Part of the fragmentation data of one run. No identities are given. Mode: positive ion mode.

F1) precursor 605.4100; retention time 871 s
m/e,Int. %
233.101,51
273.071,100
327.259,74
377.308,51
389.245,57
421.035,60
437.231,69
475.338,57
523.951,51
524.357,57
567.580,69

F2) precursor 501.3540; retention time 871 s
m/e,Int. %
135.077,23
189.043,17
252.132,18
255.031,26
277.167,32
295.170,100
332.043,25
376.840,18
457.253,21

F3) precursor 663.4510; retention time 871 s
m/e,Int. %
165.116,34
221.031,25
293.209,26
371.165,22
380.260,53
468.156,44
495.269,56
551.326,45
551.343,100
552.344,74
582.939,49
607.393,55
608.393,56
619.456,26

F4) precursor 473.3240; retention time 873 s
m/e,Int. %
197.077,45
231.133,19
245.107,20
251.875,20
269.871,100
303.194,18
356.761,26
362.196,24
428.236,29

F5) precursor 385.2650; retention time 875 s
m/e,Int. %
122.038,41
137.102,43
221.129,79
245.200,45
253.105,34
256.272,100
265.148,41
273.130,40

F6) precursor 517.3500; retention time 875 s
m/e,Int. %
183.025,69
217.078,91
281.049,51
361.062,69
403.209,100
434.974,54
508.652,60

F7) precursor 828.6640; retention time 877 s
m/e,Int. %
182.165,2
282.152,2
292.192,2
306.215,1
318.052,2
340.198,2
464.893,3
516.471,2
531.378,4
619.735,2
720.573,2
742.684,3
746.958,1
828.670,100

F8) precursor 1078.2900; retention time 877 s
m/e,Int. %
448.106,86
505.116,64
762.037,82
801.641,68
871.190,100

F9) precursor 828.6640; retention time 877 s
m/e,Int. %
271.229,2
511.253,1
550.485,1
572.416,1
597.358,2
627.944,1
667.431,2
743.994,2
782.577,2
787.541,3
819.595,1
828.672,100

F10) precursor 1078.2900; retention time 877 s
m/e,Int. %
429.097,66
448.111,62
719.159,100
739.966,69
786.626,62
818.556,79
991.986,97
995.058,86
1043.861,83

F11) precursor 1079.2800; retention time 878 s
m/e,Int. %
116.990,3
358.068,3
483.775,4
644.429,3
663.550,3
761.790,3
763.323,4
783.025,3
852.037,4
1060.731,3
1079.271,100

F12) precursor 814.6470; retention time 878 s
m/e,Int. %
355.074,3
437.110,3
530.072,3
558.417,7
571.450,3
683.545,3
723.470,3
734.563,3
814.649,100

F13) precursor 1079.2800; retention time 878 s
m/e,Int. %
356.084,19
447.005,21
549.701,21
883.121,18
954.916,17
963.129,26
996.915,17
1043.246,18
1079.296,100

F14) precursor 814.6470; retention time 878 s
m/e,Int. %
280.966,5
485.047,7
506.469,5
578.066,6
585.021,12
604.878,7
633.615,7
751.500,7
767.431,5
769.495,7
769.524,6
772.969,6
774.621,6
814.638,100

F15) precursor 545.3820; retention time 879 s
m/e,Int. %
227.066,73
325.110,100
454.923,67

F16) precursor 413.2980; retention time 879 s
m/e,Int. %
90.975,41
119.087,45
175.034,48
217.103,41
232.078,100
236.210,55
243.126,41
321.122,41
372.165,43
373.089,43

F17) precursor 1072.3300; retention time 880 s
m/e,Int. %
281.054,9
282.058,18
341.021,13
355.065,57
356.079,11
371.104,100
372.102,11
429.096,18
445.125,55
504.113,14
577.126,20
668.200,11
989.928,10
1072.333,10

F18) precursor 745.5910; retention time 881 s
m/e,Int. %
195.100,5
208.135,4
319.196,10
338.104,8
356.930,6
406.904,6
446.227,4
464.398,6
544.321,7
584.402,5
664.959,6
683.117,4
745.591,100

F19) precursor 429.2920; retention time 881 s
m/e,Int. %
177.088,43
197.069,45
272.278,38
321.286,100
357.228,42
371.165,45
387.739,45
421.139,47

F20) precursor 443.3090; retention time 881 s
m/e,Int. %
129.063,39
162.989,74
172.075,100
273.150,43
296.123,39
435.031,48

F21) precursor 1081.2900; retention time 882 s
m/e,Int. %
198.118,100
385.209,96
683.909,74
735.011,74
840.059,81
855.077,89

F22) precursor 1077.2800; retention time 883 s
m/e,Int. %
173.113,1
260.099,1
281.058,1
282.053,1
282.065,1
357.072,1
372.105,1
374.106,1
446.139,1
448.126,1
853.280,1
877.658,1
1031.007,1
1077.265,100

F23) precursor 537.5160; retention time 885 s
m/e,Int. %
184.095,9
221.089,5
253.271,6
281.294,46
282.068,5
282.278,100
282.294,18
299.307,71
299.371,5
300.309,21
385.194,6
496.180,6
506.114,6
519.510,6

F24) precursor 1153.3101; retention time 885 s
m/e,Int. %
245.033,14
351.166,14
699.223,23
890.590,26
1125.695,16
1139.061,14
1153.325,100

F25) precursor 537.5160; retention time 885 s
m/e,Int. %
159.043,4
254.254,7
271.280,4
277.024,5
281.287,20
281.300,23
282.281,100
282.300,14
283.276,4
283.287,10
299.307,46
300.306,9
300.324,4
519.521,4

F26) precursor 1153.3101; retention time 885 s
m/e,Int. %
653.138,7
785.287,9
818.798,16
1010.766,4
1023.903,5
1111.975,4
1133.479,5
1138.903,7
1153.302,100

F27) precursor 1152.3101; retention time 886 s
m/e,Int. %
373.107,100
375.094,50
429.105,81
615.560,50
823.670,75
1068.013,56
1093.224,50
1095.025,94
1111.944,86
1116.788,56
1130.377,50

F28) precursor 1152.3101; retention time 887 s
m/e,Int. %
301.118,42
374.103,37
415.209,61
449.113,35
559.520,39
615.563,35
832.599,100
837.281,44
891.633,40
899.643,35
1112.935,40
1114.098,39
1118.368,82
1132.639,33

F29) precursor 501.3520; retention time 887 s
m/e,Int. %
167.050,58
168.058,68
181.072,90
282.122,65
295.167,68
295.176,74
473.685,100

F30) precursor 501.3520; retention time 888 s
m/e,Int. %
135.073,48
135.088,67
162.994,40
225.111,40
231.097,54
295.166,100
295.184,48
297.117,42
333.174,54
343.232,38
416.196,44
429.655,73

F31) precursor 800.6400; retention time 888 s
m/e,Int. %
219.906,6
316.070,6
367.987,11
376.293,5
402.088,7
445.276,5
522.101,5
530.383,5
637.632,11
638.913,6
707.482,6
761.007,25
772.470,5
800.638,100

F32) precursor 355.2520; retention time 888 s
m/e,Int. %
107.086,40
118.072,100
136.042,66
191.141,64
203.035,49
207.134,47
263.006,51
266.998,83
273.141,38
315.210,47

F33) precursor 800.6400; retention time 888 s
m/e,Int. %
115.078,3
117.092,2
200.021,3
236.129,2
353.035,3
355.076,4
461.365,2
496.320,4
690.484,6
729.448,2
740.371,2
758.487,3
758.952,2
800.640,100

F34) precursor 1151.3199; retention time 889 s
m/e,Int. %
371.105,14
431.087,14
602.339,27
761.997,19
766.741,20
911.243,14
933.392,17
1116.331,31
1151.326,100

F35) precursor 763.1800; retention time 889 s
m/e,Int. %
282.054,5
345.010,7
346.026,5
410.831,6
430.097,14
442.287,7
563.389,9
563.409,5
565.558,6
621.419,7
682.975,7
686.294,6
698.347,6
763.171,100

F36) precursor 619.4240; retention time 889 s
m/e,Int. %
177.107,39
272.039,35
361.047,41
415.232,35
439.119,39
450.312,41
461.334,55
464.319,100
544.382,35
602.630,53

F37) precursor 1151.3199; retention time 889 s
m/e,Int. %
226.062,17
355.060,13
358.735,12
372.101,11
446.118,11
698.940,10
740.601,10
761.172,11
762.269,11
764.172,10
1067.911,16
1100.280,14
1102.589,21
1151.321,100

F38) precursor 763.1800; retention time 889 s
m/e,Int. %
187.088,3
210.148,3
283.061,3
357.071,8
358.072,3
506.083,3
514.104,3
541.871,3
551.495,3
672.515,3
722.623,3
728.494,3
750.249,4
763.182,100

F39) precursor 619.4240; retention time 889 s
m/e,Int. %
112.114,78
133.082,74
449.099,100
479.972,74
506.326,78
539.162,89
599.420,100

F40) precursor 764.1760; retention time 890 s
m/e,Int. %
83.082,10
147.070,9
206.140,11
266.997,9
283.044,18
284.051,10
284.197,11
285.047,9
420.928,19
447.104,10
597.337,9
731.262,10
751.994,10
764.167,100

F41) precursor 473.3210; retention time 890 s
m/e,Int. %
135.005,21
219.034,23
260.157,100
338.966,34
399.287,45
416.285,23
428.446,35
446.245,42

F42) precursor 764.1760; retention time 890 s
m/e,Int. %
196.143,2
243.170,2
283.049,3
285.040,2
345.212,4
359.052,3
475.325,3
505.113,4
533.916,2
551.503,2
716.505,2
719.504,2
761.520,2
764.179,100

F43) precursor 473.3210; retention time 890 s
m/e,Int. %
116.055,50
133.099,53
177.051,47
287.134,68
293.074,47
315.168,79
432.342,47
445.224,68
447.252,100
457.287,92
461.459,58

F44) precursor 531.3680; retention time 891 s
m/e,Int. %
163.112,66
204.064,100
266.190,83
269.905,72
305.211,62
334.208,72
340.181,62
476.311,83
513.510,62

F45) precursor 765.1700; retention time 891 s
m/e,Int. %
119.954,4
196.131,3
221.052,3
325.115,3
424.245,3
435.082,5
528.163,3
661.389,4
724.490,4
756.576,3
765.169,100

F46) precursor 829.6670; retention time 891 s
m/e,Int. %
245.135,27
361.168,8
369.914,8
587.457,11
725.014,11
771.602,7
794.649,16
829.666,100

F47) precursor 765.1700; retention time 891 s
m/e,Int. %
173.167,8
196.131,3
284.353,3
371.084,2
498.320,3
511.328,4
551.507,4
552.497,3
561.564,5
597.312,3
685.569,3
717.236,2
725.574,6
765.172,100

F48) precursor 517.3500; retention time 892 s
m/e,Int. %
189.129,47
200.149,53
263.103,98
436.261,100
455.392,69

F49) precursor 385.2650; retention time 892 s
m/e,Int. %
145.023,50
147.084,67
151.066,50
174.021,100
191.139,56
257.195,50
265.141,61
301.134,53
318.142,56
343.125,50

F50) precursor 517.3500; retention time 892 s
m/e,Int. %
206.945,72
207.037,65
231.067,62
259.088,62
293.205,65
323.930,79
359.712,100
405.245,69
462.241,83
499.367,65
508.494,69
515.139,83

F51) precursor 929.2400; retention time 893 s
m/e,Int. %
226.065,3
372.104,4
373.104,4
429.091,4
431.108,4
586.732,3
621.714,6
743.608,5
752.386,4
759.001,4
804.438,3
889.005,11
926.773,3
929.227,100

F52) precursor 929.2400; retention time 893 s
m/e,Int. %
181.081,1
263.159,1
283.064,1
429.095,2
447.116,1
651.770,1
659.564,1
668.505,1
741.624,1
761.482,1
929.227,100

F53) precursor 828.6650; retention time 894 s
m/e,Int. %
248.136,4
407.300,3
636.011,5
649.771,7
681.527,6
699.677,3
783.656,3
787.698,4
805.793,3
828.668,100

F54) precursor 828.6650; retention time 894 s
m/e,Int. %
189.113,4
271.139,5
352.915,4
371.092,10
461.350,5
471.876,5
484.851,7
550.810,3
554.561,5
572.372,4
585.863,6
728.904,6
828.653,46
828.674,100

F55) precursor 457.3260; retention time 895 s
m/e,Int. %
106.066,80
211.063,76
263.123,92
275.111,76
389.187,100

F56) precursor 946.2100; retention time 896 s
m/e,Int. %
300.924,5
356.083,10
632.460,6
719.364,6
731.618,7
760.611,6
823.524,5
900.727,6
906.791,5
925.005,5
936.076,5
937.606,5
946.204,100

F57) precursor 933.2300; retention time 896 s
m/e,Int. %
684.998,1
744.523,1
879.729,1
933.226,100

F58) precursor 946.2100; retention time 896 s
m/e,Int. %
162.026,3
391.307,3
503.926,7
585.163,3
594.706,4
861.966,3
946.206,100

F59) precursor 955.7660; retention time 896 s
m/e,Int. %
298.108,1
461.315,1
602.942,1
647.530,1
658.496,1
671.437,1
674.513,1
685.534,1
821.886,1
856.690,1
874.959,3
889.968,1
917.183,1
955.759,100

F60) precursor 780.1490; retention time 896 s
m/e,Int. %
83.083,4
117.094,6
170.124,4
402.246,5
423.134,3
453.982,5
473.236,3
597.369,4
621.915,4
675.033,7
780.160,100

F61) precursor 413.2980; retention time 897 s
m/e,Int. %
78.976,53
137.056,56
195.095,53
242.764,71
247.165,59
274.043,79
326.966,100
332.946,59
372.182,71
413.293,100

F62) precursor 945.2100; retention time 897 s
m/e,Int. %
477.823,3
524.323,12
725.810,4
727.480,4
738.546,5
875.303,3
927.995,3
945.198,100

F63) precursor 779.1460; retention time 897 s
m/e,Int. %
174.993,3
354.055,3
375.833,3
496.437,3
524.932,2
552.512,3
568.842,3
611.386,2
734.177,2
765.504,3
779.153,100

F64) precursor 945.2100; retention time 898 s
m/e,Int. %
175.962,3
233.178,3
413.194,3
478.819,3
513.933,5
526.986,4
551.592,3
672.439,4
788.282,3
811.531,3
835.302,3
863.046,4
865.832,3
945.207,100

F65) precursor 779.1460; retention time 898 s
m/e,Int. %
356.292,3
493.804,2
496.380,2
523.436,3
536.423,2
547.255,2
551.515,3
648.908,3
698.938,5
767.537,3
779.147,100

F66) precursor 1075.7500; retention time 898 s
m/e,Int. %
221.155,50
262.043,50
277.113,56
355.074,53
698.434,72
791.856,50
821.325,100
911.956,72

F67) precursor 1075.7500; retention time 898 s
m/e,Int. %
93.074,32
161.020,35
374.107,100
690.495,75
745.100,31
764.823,31
849.850,37
873.311,29
931.922,31
986.739,28
1038.847,28

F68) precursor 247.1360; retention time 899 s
m/e,Int. %
66.039,7
77.040,3
83.062,5
107.059,6
124.086,100
141.010,6
148.086,16
159.102,8
165.107,3
191.004,11
205.114,4
207.030,9
207.039,20
207.054,6

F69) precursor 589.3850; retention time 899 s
m/e,Int. %
64.981,62
221.176,100
315.127,83
343.132,72
354.239,72
408.953,69
472.171,62
523.268,62
533.312,83

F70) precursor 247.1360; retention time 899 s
m/e,Int. %
83.060,17
107.063,15
113.026,9
124.085,93
124.093,100
125.089,14
125.093,5
141.008,13
148.092,56
149.077,6
165.121,13
191.012,7
201.057,11
207.038,50

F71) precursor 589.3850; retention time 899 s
m/e,Int. %
265.111,6
285.033,6
339.311,4
365.145,3
446.997,3
477.269,3
523.827,4
533.309,3
548.936,3
549.291,6
578.260,5
589.393,100

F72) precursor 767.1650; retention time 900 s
m/e,Int. %
172.107,5
233.188,8
366.153,8
493.165,6
725.875,7
764.584,9
767.175,100

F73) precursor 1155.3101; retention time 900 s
m/e,Int. %
245.077,81
434.958,69
576.069,73
738.841,73
770.019,100
1115.143,69

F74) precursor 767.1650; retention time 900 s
m/e,Int. %
180.102,13
360.053,8
452.027,15
479.076,8
550.685,8
598.342,8
599.174,8
651.154,13
713.990,9
720.456,9
727.471,8
767.159,100

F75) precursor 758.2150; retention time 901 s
m/e,Int. %
147.066,4
221.086,15
281.051,100
282.053,14
295.108,6
341.016,13
355.071,20
415.039,13
429.090,34
430.081,4
430.095,9
503.109,51
504.106,12
504.121,7

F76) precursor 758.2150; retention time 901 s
m/e,Int. %
207.038,4
221.084,15
281.052,100
282.052,14
295.103,4
341.019,16
355.073,20
356.074,5
415.038,16
429.089,42
430.089,15
503.108,55
504.110,19
758.225,22

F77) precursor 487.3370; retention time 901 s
m/e,Int. %
64.980,100
107.967,33
340.933,40
343.141,49
345.143,27
447.119,30
485.447,29

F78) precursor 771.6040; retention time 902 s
m/e,Int. %
170.027,71
277.020,58
320.999,74
341.134,68
355.075,77
427.273,71
572.415,65
696.542,100
715.386,77
730.948,61
744.498,87
758.736,58

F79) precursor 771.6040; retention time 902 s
m/e,Int. %
85.101,4
209.146,4
454.898,4
515.594,7
516.359,5
525.352,5
561.269,3
642.933,8
655.505,3
727.164,4
755.017,10
757.084,3
771.604,100

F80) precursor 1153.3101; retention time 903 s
m/e,Int. %
283.050,5
356.068,5
375.950,4
448.111,5
455.270,9
549.581,4
939.702,6
974.016,4
982.928,7
1039.883,9
1112.987,7
1113.972,8
1153.317,100

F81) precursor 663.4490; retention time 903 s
m/e,Int. %
170.964,20
375.339,26
383.222,24
439.200,21
440.218,53
458.937,30
475.158,40
551.322,20
551.354,20
552.306,20
607.382,35
607.402,100
624.010,26

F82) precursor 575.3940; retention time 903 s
m/e,Int. %
65.071,20
233.078,20
242.920,20
276.947,16
277.186,100
296.179,16
439.146,20
458.338,14
493.928,20
535.413,20
541.326,26

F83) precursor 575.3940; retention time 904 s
m/e,Int. %
161.134,53
217.041,62
355.065,43
383.203,100
473.138,81
508.398,38
516.298,43

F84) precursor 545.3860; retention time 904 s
m/e,Int. %
231.060,71
454.283,68
500.301,61
534.913,100

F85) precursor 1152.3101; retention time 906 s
m/e,Int. %
222.074,44
357.065,35
447.126,35
448.137,74
651.760,46
703.654,35
937.111,58
972.565,42
1021.178,93
1070.977,100
1095.857,42
1116.839,32
1118.286,33

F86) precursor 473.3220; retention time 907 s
m/e,Int. %
107.044,42
147.010,30
192.096,35
203.065,61
205.046,44
236.182,44
290.958,36
344.932,100
473.316,69

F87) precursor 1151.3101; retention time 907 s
m/e,Int. %
228.960,15
374.107,12
446.119,13
469.035,11
726.112,16
875.962,15
935.876,12
963.916,16
1055.927,14
1083.648,14
1111.913,16
1116.252,14
1117.349,14
1151.326,100

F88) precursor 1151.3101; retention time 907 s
m/e,Int. %
297.085,4
355.073,2
356.066,2
373.092,2
431.097,3
447.117,2
629.310,2
698.844,2
779.825,2
809.866,4
867.431,3
1070.974,2
1128.607,3
1151.293,100

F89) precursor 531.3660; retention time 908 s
m/e,Int. %
233.111,100
247.036,27
286.154,29
414.452,45
485.313,32

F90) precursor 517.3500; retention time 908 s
m/e,Int. %
147.009,20
161.018,22
262.043,75
281.057,23
328.091,21
351.962,30
383.702,20
499.241,20
517.350,100

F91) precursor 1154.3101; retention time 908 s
m/e,Int. %
253.081,17
334.835,16
404.891,19
424.062,11
839.548,10
875.988,23
1049.089,11
1111.366,10
1154.320,100

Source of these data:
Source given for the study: cover crops
Preparation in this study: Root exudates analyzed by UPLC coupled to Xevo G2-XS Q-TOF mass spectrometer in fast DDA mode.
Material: root exudate
Dataset: CoverCrop RootExudates LCMS/MS DDA
